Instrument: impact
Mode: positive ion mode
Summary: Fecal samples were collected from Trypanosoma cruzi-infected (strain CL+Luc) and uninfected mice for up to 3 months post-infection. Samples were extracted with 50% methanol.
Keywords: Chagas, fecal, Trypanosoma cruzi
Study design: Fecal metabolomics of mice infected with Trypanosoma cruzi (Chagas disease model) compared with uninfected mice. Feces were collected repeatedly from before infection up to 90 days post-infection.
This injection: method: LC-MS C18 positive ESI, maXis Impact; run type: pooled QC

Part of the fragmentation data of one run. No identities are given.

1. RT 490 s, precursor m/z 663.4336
strong (>30%): 663.432
weak (<5%): 661.446 635.438 634.426 607.362 549.325 505.336 491.282 447.300 433.245 389.258 376.212 375.204 331.209 299.153 233.177 186.127 179.103 175.138 161.084 157.108 131.077 117.097 115.079 103.045

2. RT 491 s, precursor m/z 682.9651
strong (>30%): 679.457 652.399 419.224 205.110 175.139 157.108 117.097
medium (5-30%): 681.459 680.455 679.953 678.968 656.947 651.394 593.353 563.377 535.306 389.256 371.246 361.187 331.214 233.178 215.152 186.125 157.128 103.044

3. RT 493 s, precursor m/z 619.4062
strong (>30%): 619.399
medium (5-30%): 617.433 616.707 584.397 583.896 583.392 131.076

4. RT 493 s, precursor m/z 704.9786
strong (>30%): 701.471
medium (5-30%): 703.436 702.474 701.974 700.965 678.472 233.180 184.076 175.137 131.075 117.101 115.081 99.086

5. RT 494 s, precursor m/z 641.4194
strong (>30%): 641.419
weak (<5%): 638.387 622.384 621.381 612.915 612.419 586.390 581.383 563.331 505.296 447.260 389.249 389.213 371.240 233.180 175.140 131.073 117.097 117.061 99.086 87.050

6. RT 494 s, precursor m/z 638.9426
strong (>30%): 637.297 635.423 612.911 612.416 605.418 582.250 581.389 581.239 525.180 505.342 505.294 447.265 393.085 389.212 337.028 233.178 175.138 131.078 117.097 117.062

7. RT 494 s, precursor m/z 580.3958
strong (>30%): 563.375 539.306 505.339 447.298 389.251 313.203 175.138 133.092 117.096 99.088

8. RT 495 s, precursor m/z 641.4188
strong (>30%): 641.420
medium (5-30%): 612.417
weak (<5%): 639.727 612.915 582.247 564.360 563.351 505.303 447.305 447.258 393.095 389.255 389.218 331.217 331.177 313.205 215.146 175.141 157.110 117.098 117.061 115.082 99.087

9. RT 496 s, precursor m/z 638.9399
strong (>30%): 637.303 582.248 581.244 525.182 393.090
medium (5-30%): 637.425 636.447 635.932 635.740 635.432 621.381 612.924 612.415 583.246 563.363 505.297 447.264 394.090 389.256 389.216 337.028 331.170 313.198 233.178 215.164 175.138 175.102 157.129 157.108 117.097 115.082

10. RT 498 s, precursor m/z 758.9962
strong (>30%): 758.995
medium (5-30%): 233.180 175.137 117.097
weak (<5%): 757.442 756.506 740.465 739.445 729.484 681.400 623.363 565.328 507.279 505.335 449.242 447.294 409.272 391.196 389.253 331.209 313.203 255.159 215.150 186.127 177.113 159.144 158.082 157.127 157.110 103.045 99.087 87.049

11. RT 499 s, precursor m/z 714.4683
strong (>30%): 714.466
weak (<5%): 711.434 709.428 678.462 652.396 651.390 594.351 593.352 535.315 477.266 447.297 419.232 389.254 371.247 361.185 331.211 313.203 291.218 255.159 234.182 233.179 186.129 175.137 157.126 157.110 147.070 117.097 115.084 108.094 103.046

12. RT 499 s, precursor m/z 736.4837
strong (>30%): 736.479
medium (5-30%): 117.097
weak (<5%): 707.476 700.958 695.420 637.381 563.376 522.292 521.292 505.341 496.331 463.250 447.297 438.798 429.286 409.267 405.209 389.255 347.171 331.217 313.205 289.137 273.221 273.189 244.170 233.180 215.150 186.130 177.122 175.140 165.091 157.129 157.109 103.046 87.051 81.040

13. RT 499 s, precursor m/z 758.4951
strong (>30%): 758.494
medium (5-30%): 175.138 117.099
weak (<5%): 740.445 739.449 729.488 682.410 681.414 679.470 623.360 621.429 565.317 507.282 505.338 449.232 447.295 438.795 429.278 391.194 389.258 333.155 332.224 331.217 313.200 244.172 233.178 186.132 158.080 157.124 157.106 131.076 115.081 103.046 99.088 87.053 59.056

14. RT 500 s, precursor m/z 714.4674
strong (>30%): 714.465
weak (<5%): 710.440 709.433 685.967 685.463 651.394 621.417 594.355 593.349 563.369 535.315 505.334 477.270 448.298 447.298 419.223 389.254 361.189 331.217 313.198 291.225 255.163 233.179 205.111 186.129 175.138 157.127 157.111 147.071 133.092 117.096 115.081 103.046 99.088 87.051 81.039

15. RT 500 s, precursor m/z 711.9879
strong (>30%): 709.435 651.397 593.346 447.292 419.227 389.255 361.185 313.201 233.179 186.130 175.137 157.126 117.098 115.081 99.088
medium (5-30%): 710.450 708.989 708.780 708.472 685.967 685.460 652.400 621.427 563.380 536.323 535.311 505.334 477.264 390.257 371.239 331.213 255.160 205.112 172.094 103.047 87.052

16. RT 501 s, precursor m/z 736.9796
strong (>30%): 736.980
medium (5-30%): 447.290 389.256 175.139 117.097 103.044
weak (<5%): 700.458 695.422 679.453 637.381 621.414 603.407 579.340 563.387 522.300 521.287 505.337 463.254 406.214 405.212 331.212 313.202 291.215 233.180 186.129 157.128 157.109 133.091 131.076 118.100 99.089 87.051

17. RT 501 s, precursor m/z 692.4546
strong (>30%): 692.454
weak (<5%): 689.454 665.399 663.956 663.453 607.362 563.379 550.332 549.325 505.337 491.283 447.294 434.239 433.242 429.278 389.255 375.203 371.243 313.203 233.179 215.168 186.126 179.097 175.138 161.084 157.110 137.112 117.097 103.045 99.085 87.052

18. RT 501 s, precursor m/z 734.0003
strong (>30%): 730.996 730.492 233.180 186.130 175.138 157.129 117.097 103.046
medium (5-30%): 732.440 729.987 703.450 661.454 637.381 579.331 563.375 521.306 505.337 467.316 463.249 447.296 429.282 405.220 389.254 331.211 313.206 291.223 215.151 191.095 165.087 157.108 115.079 99.085 87.050

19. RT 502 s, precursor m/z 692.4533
strong (>30%): 692.453
weak (<5%): 689.446 666.413 665.404 663.958 663.447 656.438 635.427 607.370 549.331 505.333 491.286 447.295 433.237 389.255 375.204 371.241 331.211 317.160 313.203 299.148 233.178 186.131 175.139 161.089 157.127 157.109 133.093 117.096 115.082 103.044 99.088 87.050

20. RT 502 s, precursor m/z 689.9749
strong (>30%): 686.453 447.292 433.246 389.258 233.180 186.128 175.139 161.087 133.093 117.097 108.092
medium (5-30%): 687.461 666.405 665.418 664.444 663.455 608.367 607.362 549.323 505.334 491.280 375.214 317.158 313.201 219.129 179.101 157.109 137.115 118.100 115.080 103.045 87.051

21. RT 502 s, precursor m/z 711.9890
strong (>30%): 709.450 709.123 708.797 708.477 593.355 419.228 233.181 186.129 175.138 157.110 117.097 87.051
medium (5-30%): 710.429 709.794 707.965 685.462 654.116 652.389 651.390 535.317 505.330 477.276 448.293 447.293 361.184 291.219 255.160 205.113 176.144 157.129 147.069 103.047

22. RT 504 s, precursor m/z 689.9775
strong (>30%): 686.461 663.448 549.328 447.296 389.254 375.204 331.210 233.178 186.129 175.140 157.110 117.098 115.082 103.045 99.084
medium (5-30%): 665.415 663.958 630.420 607.366 563.374 491.291 433.243 313.201 291.228 255.159 219.125 176.141 144.084 81.038 59.059

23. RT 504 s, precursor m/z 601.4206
strong (>30%): 599.375 597.352 563.377 505.337 447.292 389.253 313.203 233.178 175.138 133.092 117.096 89.068
medium (5-30%): 599.684 598.693 561.365 539.303 506.339 505.303 503.317 448.302 331.210 177.118 157.123

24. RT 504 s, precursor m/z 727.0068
strong (>30%): 725.452 724.436 723.802 723.469 692.454 679.448 507.317 233.178 175.139 157.113 117.097 108.092 103.047
medium (5-30%): 681.456 429.284 158.129 131.075 118.098 81.038

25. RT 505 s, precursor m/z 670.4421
strong (>30%): 670.441
medium (5-30%): 641.444 505.298 447.262 175.137 117.097
weak (<5%): 668.415 642.441 641.947 621.385 563.376 390.213 389.260 389.216 331.215 233.179 186.129 157.129 157.108 133.095 117.060 115.082 99.086 89.069 87.051

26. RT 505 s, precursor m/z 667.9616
strong (>30%): 665.434 665.094 664.766 641.431 389.251 233.179 175.135 157.130 117.097
medium (5-30%): 666.114 665.757 664.949 664.456 641.938 621.407 621.375 563.343 505.329 447.257 331.207 291.223 157.113 117.059 99.087 87.052 81.037

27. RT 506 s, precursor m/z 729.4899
strong (>30%): 729.486
medium (5-30%): 333.189 233.182 175.139 117.097
weak (<5%): 726.453 725.963 692.955 623.393 522.307 505.334 391.230 389.254 157.119 115.082 103.043 89.066

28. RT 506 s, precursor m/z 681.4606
strong (>30%): 679.771 679.444 117.098
medium (5-30%): 678.938 678.440 677.939 620.421 620.090 593.383 505.323 447.287 419.262 356.101 233.181 175.138 157.126 103.044 99.087

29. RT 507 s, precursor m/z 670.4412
strong (>30%): 670.441
medium (5-30%): 117.096
weak (<5%): 668.400 667.742 642.443 641.939 641.430 621.387 610.403 563.346 505.296 487.319 447.260 389.252 371.216 331.178 313.203 233.178 186.127 177.119 176.140 175.139 175.101 157.129 157.104 117.062 115.080 108.094 99.084 87.049 81.039

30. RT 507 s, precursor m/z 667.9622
strong (>30%): 665.764 665.438 665.098 664.764 117.098
medium (5-30%): 664.454 641.949 641.428 623.400 621.413 610.418 605.734 563.345 505.336 505.294 447.287 447.261 390.229 389.250 389.213 371.245 331.176 313.201 233.180 215.148 175.139 157.128 117.059 115.081 108.093 99.088 87.051

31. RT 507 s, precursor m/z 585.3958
strong (>30%): 583.408 582.379 553.325 549.343 521.342 520.346 505.338 495.282 491.310 462.279 447.294 437.238 397.379 389.255 313.205 177.117 175.137 133.092 117.097

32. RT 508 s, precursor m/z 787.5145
strong (>30%): 787.513
medium (5-30%): 233.180 186.128 175.138 157.111 117.097 115.082
weak (<5%): 758.515 740.449 739.439 682.412 681.394 623.359 565.321 563.370 507.279 505.333 467.307 449.241 448.302 447.299 391.199 389.253 371.241 331.216 313.195 291.219 255.164 177.118 166.131 133.092 131.076 108.092 99.086 87.052 81.040

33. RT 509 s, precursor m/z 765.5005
strong (>30%): 765.501
medium (5-30%): 117.098
weak (<5%): 763.503 763.020 762.827 762.488 753.460 695.410 637.387 621.401 579.330 563.375 521.291 505.333 463.248 447.290 405.219 390.252 389.251 331.212 313.202 273.189 233.182 206.145 186.128 175.138 157.127 137.113 131.079 118.101 115.081 108.093 103.046 101.104 99.086 87.050

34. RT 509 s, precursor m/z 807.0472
strong (>30%): 804.036 803.538 803.036 175.138 117.097
medium (5-30%): 805.539 804.549 803.975 783.463 780.519 725.433 609.350 551.312 506.339 505.334 447.296 435.219 389.259 377.179 371.240 369.356 313.199 291.223 233.178 186.131 157.128 133.089 115.081 108.092 99.087

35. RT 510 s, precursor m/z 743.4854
strong (>30%): 743.487
medium (5-30%): 389.250 175.138 117.097
weak (<5%): 737.508 709.432 679.469 652.391 651.398 621.420 593.349 563.370 554.368 535.315 505.337 496.326 477.267 447.295 438.800 420.235 419.228 409.269 361.184 331.215 291.216 273.191 233.180 215.149 186.127 157.129 157.110 131.079 118.103 115.083 103.044 99.087

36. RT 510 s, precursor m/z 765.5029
strong (>30%): 765.500
medium (5-30%): 389.256 175.139 157.111 117.097
weak (<5%): 763.476 755.483 754.457 753.457 695.418 638.379 637.383 621.423 579.343 563.375 521.297 505.335 463.254 447.294 405.211 371.242 347.166 313.203 255.160 244.167 233.175 215.149 186.129 137.112 118.100 115.081 108.094 103.044 99.086 87.051 81.039

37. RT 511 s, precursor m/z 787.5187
strong (>30%): 787.513
medium (5-30%): 389.252 233.179 175.138 117.097
weak (<5%): 739.445 737.497 719.482 681.399 623.362 565.327 563.374 507.284 505.337 496.333 477.308 467.309 449.216 447.294 438.297 391.195 371.238 313.203 234.186 215.148 186.128 158.080 157.127 157.106 133.095 131.079 118.101 115.081 108.094 99.087 87.050

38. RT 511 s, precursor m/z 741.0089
strong (>30%): 651.390 593.354 505.337 447.297 389.250 233.180 175.139 157.109 117.097 115.082 103.046
medium (5-30%): 737.496 710.439 709.443 680.448 679.454 535.307 525.355 506.329 477.271 467.314 448.295 438.290 419.228 409.275 390.258 331.209 313.200 205.111 186.128 177.121 147.068 133.095 108.092 99.088 87.049

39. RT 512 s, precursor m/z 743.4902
strong (>30%): 743.488
medium (5-30%): 175.137 117.098
weak (<5%): 737.504 710.438 709.441 652.394 651.395 621.426 593.348 563.370 535.310 505.338 487.327 477.263 467.314 448.306 447.289 419.222 389.253 371.241 361.185 331.213 313.200 215.149 205.113 186.128 177.123 157.109 147.072 115.082 108.092 103.046 99.087 87.052

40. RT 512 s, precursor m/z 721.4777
strong (>30%): 721.473
medium (5-30%): 175.139 117.098
weak (<5%): 719.480 718.971 718.797 718.735 718.455 718.236 718.127 717.977 665.415 607.375 563.381 550.314 549.326 505.341 491.285 447.285 433.245 389.258 375.197 331.212 313.200 291.219 255.163 233.176 186.131 161.087 157.111 135.108 133.089 115.082 103.045 99.086 87.052
